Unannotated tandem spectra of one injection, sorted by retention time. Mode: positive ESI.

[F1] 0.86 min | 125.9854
84.9594 : 100
102.9720 : 12

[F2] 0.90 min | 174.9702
92.9024 : 18
97.9924 : 11
102.1204 : 15
133.9314 : 63
134.0261 : 5
138.0279 : 5
152.0390 : 7
156.9584 : 34
164.0988 : 25
174.9710 : 100

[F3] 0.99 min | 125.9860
84.9617 : 100
102.9678 : 13

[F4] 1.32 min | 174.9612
84.9611 : 38
112.9861 : 29
131.0030 : 28
133.0956 : 32
133.9271 : 32
133.9616 : 37
151.9335 : 41
155.8745 : 100
156.9585 : 25
168.8645 : 14
169.9486 : 32

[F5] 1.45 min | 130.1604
88.3942 : 15
112.0035 : 14
130.1579 : 100

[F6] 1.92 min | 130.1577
98.4889 : 7
116.0024 : 11
130.1602 : 100

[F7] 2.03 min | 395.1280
232.0684 : 11
233.0775 : 11
234.0760 : 5
249.1351 : 7
328.9574 : 6
395.1319 : 100

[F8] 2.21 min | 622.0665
210.9189 : 10
212.9186 : 34
225.9302 : 37
228.9133 : 40
229.9129 : 39
242.9209 : 8
247.9945 : 28
267.9501 : 19
271.9251 : 28
289.9392 : 24
290.9251 : 41
308.9991 : 26
334.9267 : 22
336.9526 : 23
351.9722 : 18
393.9805 : 21
413.9734 : 19
455.9782 : 21
475.9834 : 31
477.9931 : 100
495.9886 : 27
539.9936 : 87

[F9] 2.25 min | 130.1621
70.9410 : 7
116.0014 : 20
117.8749 : 9
130.1586 : 100

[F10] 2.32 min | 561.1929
136.9321 : 16
175.0396 : 20
351.1092 : 28
357.9643 : 17
363.1130 : 4
381.1125 : 12
399.1461 : 10
543.1985 : 16
561.1851 : 100

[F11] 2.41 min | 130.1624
75.8972 : 43
88.9503 : 100
112.0479 : 75

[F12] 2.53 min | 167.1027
82.9449 : 22
84.9605 : 65
99.1096 : 5
102.9701 : 18
107.0853 : 20
125.9873 : 12
143.9980 : 100
162.0061 : 47
167.1050 : 14

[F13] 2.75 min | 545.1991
507.9023 : 18
542.0368 : 17
545.2029 : 100

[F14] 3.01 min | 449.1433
85.8705 : 27
111.0462 : 26
135.0429 : 20
191.0389 : 18
195.0321 : 74
223.0231 : 17
245.0459 : 51
263.0490 : 100
281.0647 : 17
287.0589 : 99
303.0784 : 39
304.1017 : 24
315.0872 : 63
345.0914 : 42
369.0967 : 20
372.9949 : 5
395.1183 : 26
413.1310 : 93
428.9713 : 8
431.1232 : 26
449.1391 : 53

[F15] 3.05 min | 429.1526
232.0725 : 27
401.0712 : 8
429.1497 : 100

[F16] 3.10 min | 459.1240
249.0688 : 15
459.1257 : 100

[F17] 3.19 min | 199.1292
158.9523 : 21
175.9906 : 12
176.9704 : 16
185.0094 : 14
199.1304 : 100

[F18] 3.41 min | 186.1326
77.0095 : 11
84.0874 : 11
97.0461 : 7
134.9620 : 5
145.1094 : 21
163.1153 : 100
181.1226 : 8
186.1290 : 17

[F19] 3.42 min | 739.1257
380.1314 : 15
381.0591 : 100
381.1942 : 6
381.2330 : 5
382.0525 : 10
679.2781 : 8

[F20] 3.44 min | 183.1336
72.0813 : 62
98.0474 : 2
113.9602 : 7
131.9718 : 12
141.9581 : 21
154.9970 : 9
155.9761 : 14
156.1380 : 100
156.9160 : 4
157.8013 : 11
159.9707 : 50
165.1265 : 9

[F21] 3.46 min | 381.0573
177.1636 : 18
286.0729 : 18
301.0899 : 28
336.0810 : 19
381.0545 : 100

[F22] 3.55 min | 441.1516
309.8351 : 9
428.0829 : 12
441.1522 : 100

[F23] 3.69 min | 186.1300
89.0421 : 9
105.9322 : 9
127.0896 : 13
145.1058 : 13
147.1808 : 14
162.8509 : 16
163.1135 : 100
163.1351 : 13
166.1169 : 9
181.1148 : 10

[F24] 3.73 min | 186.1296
107.0482 : 11
145.1044 : 8
151.8748 : 3
163.1140 : 100
168.9912 : 10
179.8329 : 11
181.1251 : 50

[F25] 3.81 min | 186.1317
75.0249 : 8
95.0161 : 14
99.0618 : 24
136.8367 : 5
143.1304 : 8
145.1041 : 10
146.1116 : 15
163.0891 : 8
163.1131 : 100
164.0018 : 14
181.0636 : 7
181.1290 : 24

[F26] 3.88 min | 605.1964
408.1171 : 13
482.7647 : 5
605.1966 : 100

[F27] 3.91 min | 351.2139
177.0549 : 100
276.2593 : 65
303.0797 : 78

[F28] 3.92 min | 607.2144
295.0625 : 85
410.1256 : 100
498.7145 : 42
598.4547 : 40

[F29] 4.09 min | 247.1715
124.0870 : 100
166.1296 : 29
189.1095 : 20
206.1420 : 26
223.9444 : 4

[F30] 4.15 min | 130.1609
107.9509 : 6
130.1606 : 100

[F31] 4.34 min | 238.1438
178.1240 : 100
204.0325 : 3
215.1115 : 14
227.0515 : 15
238.1405 : 94

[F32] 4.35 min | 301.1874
167.0303 : 39
177.0155 : 100
217.9490 : 62
229.1208 : 48
231.1051 : 55
258.0435 : 42
286.0337 : 58

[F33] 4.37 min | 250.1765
226.9595 : 100

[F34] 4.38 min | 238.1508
72.0841 : 18
134.8260 : 7
136.1125 : 21
178.1245 : 100
204.0354 : 7
211.0086 : 9

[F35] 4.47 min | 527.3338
453.2486 : 27
516.1843 : 12
527.3382 : 100

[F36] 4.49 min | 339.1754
146.8890 : 5
171.0960 : 24
249.8983 : 19
293.8858 : 15
339.1791 : 100

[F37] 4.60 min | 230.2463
147.3497 : 15
181.0746 : 26
230.2493 : 100

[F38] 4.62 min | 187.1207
117.1465 : 2
132.9352 : 12
140.9959 : 10
187.1212 : 100

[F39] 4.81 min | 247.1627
124.0880 : 100
148.0840 : 20
189.1149 : 17
224.1169 : 24

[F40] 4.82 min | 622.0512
164.9606 : 23
187.9412 : 23
191.9551 : 38
232.9158 : 13
237.9180 : 36
267.9507 : 85
269.9290 : 44
272.0070 : 25
274.9229 : 31
292.9188 : 37
309.9503 : 30
333.9450 : 38
349.9572 : 45
393.9729 : 100
411.9815 : 43
413.9692 : 31
455.9945 : 45
478.9937 : 31
494.0070 : 30
539.9977 : 38

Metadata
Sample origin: Rosmarinus officinalis
MS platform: Maxis II qTOF
Sample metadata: setting: plant zone 2; material: stem; method: Maxis II qTOF
Dataset: Rosmarinus officinalis - Rosemary plant - 3D molecular cartography
